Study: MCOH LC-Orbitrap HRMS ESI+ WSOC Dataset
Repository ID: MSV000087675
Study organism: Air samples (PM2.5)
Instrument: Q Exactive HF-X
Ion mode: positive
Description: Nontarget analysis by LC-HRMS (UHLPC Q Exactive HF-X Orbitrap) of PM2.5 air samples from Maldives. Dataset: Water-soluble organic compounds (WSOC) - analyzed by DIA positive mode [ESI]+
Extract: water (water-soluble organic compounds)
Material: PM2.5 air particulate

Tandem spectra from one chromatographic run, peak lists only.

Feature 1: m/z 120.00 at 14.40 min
118.086: 29, 105.071: 60, 105.046: 21, 95.053: 30, 93.074: 42, 91.059: 100, 81.077: 38, 79.059: 57, 67.054: 47, 65.039: 47, 60.045: 32, 59.073: 36, 59.049: 60, 58.065: 42, 55.054: 42, 53.039: 25, 51.023: 27, 50.015: 23

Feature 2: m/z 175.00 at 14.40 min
149.096: 43, 121.101: 32, 119.085: 36, 119.049: 100, 115.054: 29, 107.087: 38, 105.071: 54, 95.090: 32, 95.053: 25, 93.074: 49, 91.059: 72, 81.077: 38, 79.059: 36, 71.049: 30, 69.070: 25, 67.054: 26, 65.039: 64, 55.054: 28

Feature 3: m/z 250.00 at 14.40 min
244.092: 71, 200.066: 50, 182.056: 41, 153.127: 46, 149.096: 96, 141.054: 45, 125.096: 42, 115.054: 43, 113.034: 79, 107.087: 40, 95.090: 50, 91.059: 88, 83.020: 100, 81.077: 39, 79.059: 41, 69.992: 58, 65.039: 39, 55.054: 39

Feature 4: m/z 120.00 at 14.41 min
118.086: 26, 105.071: 56, 105.046: 24, 100.079: 22, 95.053: 28, 93.074: 43, 91.059: 100, 81.077: 37, 79.059: 60, 67.054: 48, 65.039: 45, 60.045: 32, 59.073: 36, 59.049: 53, 58.065: 42, 55.054: 43, 53.039: 24, 51.023: 26

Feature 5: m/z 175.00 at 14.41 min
149.096: 41, 133.101: 27, 121.101: 32, 119.085: 36, 119.049: 100, 115.054: 33, 107.087: 40, 105.071: 58, 95.090: 32, 95.053: 26, 93.074: 47, 91.059: 74, 81.077: 41, 79.059: 38, 71.049: 29, 67.054: 27, 65.039: 67, 55.054: 33

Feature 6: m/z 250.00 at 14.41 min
244.092: 85, 200.066: 54, 153.127: 45, 149.096: 100, 141.054: 46, 125.096: 42, 115.054: 48, 113.034: 90, 107.087: 47, 95.090: 60, 91.059: 96, 83.020: 100, 81.077: 48, 79.059: 51, 69.992: 74, 67.054: 44, 65.039: 48, 55.054: 43

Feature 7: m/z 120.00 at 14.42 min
118.086: 29, 105.071: 56, 105.046: 23, 95.053: 28, 93.074: 39, 91.059: 100, 81.077: 35, 79.059: 58, 67.054: 50, 65.039: 46, 60.045: 36, 59.073: 38, 59.049: 54, 58.065: 45, 55.054: 47, 53.039: 29, 51.023: 26, 50.015: 22

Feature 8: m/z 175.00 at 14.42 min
149.096: 31, 121.101: 28, 119.085: 36, 119.049: 100, 115.054: 34, 107.087: 42, 105.071: 54, 95.090: 34, 95.053: 25, 93.074: 46, 91.059: 73, 81.077: 39, 79.059: 40, 71.049: 26, 69.070: 27, 67.054: 27, 65.039: 65, 55.054: 37

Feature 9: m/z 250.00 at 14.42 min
244.092: 94, 200.066: 61, 182.056: 47, 149.096: 87, 121.101: 42, 115.054: 50, 113.034: 98, 109.101: 41, 107.087: 49, 95.090: 64, 91.059: 100, 83.020: 77, 81.077: 48, 79.059: 48, 69.992: 69, 67.054: 43, 65.039: 44, 55.054: 42

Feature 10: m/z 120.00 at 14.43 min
118.086: 26, 105.071: 54, 105.046: 26, 95.053: 29, 93.074: 33, 91.059: 100, 81.077: 35, 79.059: 54, 67.054: 49, 65.039: 47, 60.045: 33, 59.073: 35, 59.049: 64, 58.065: 45, 55.054: 47, 53.039: 27, 51.023: 30, 50.015: 25

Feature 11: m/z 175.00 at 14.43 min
149.096: 28, 121.101: 29, 119.085: 40, 119.049: 100, 115.054: 35, 107.087: 40, 105.071: 53, 95.090: 35, 95.053: 28, 93.074: 46, 91.059: 69, 81.077: 44, 79.059: 37, 69.070: 28, 67.054: 26, 65.039: 68, 57.070: 32, 55.054: 32

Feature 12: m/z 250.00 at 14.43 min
244.092: 100, 200.066: 66, 182.056: 50, 149.096: 68, 121.101: 42, 115.054: 44, 113.034: 99, 109.101: 39, 107.087: 51, 105.071: 43, 95.090: 61, 91.059: 95, 83.020: 56, 81.077: 46, 79.059: 46, 69.992: 80, 65.039: 43, 55.054: 43
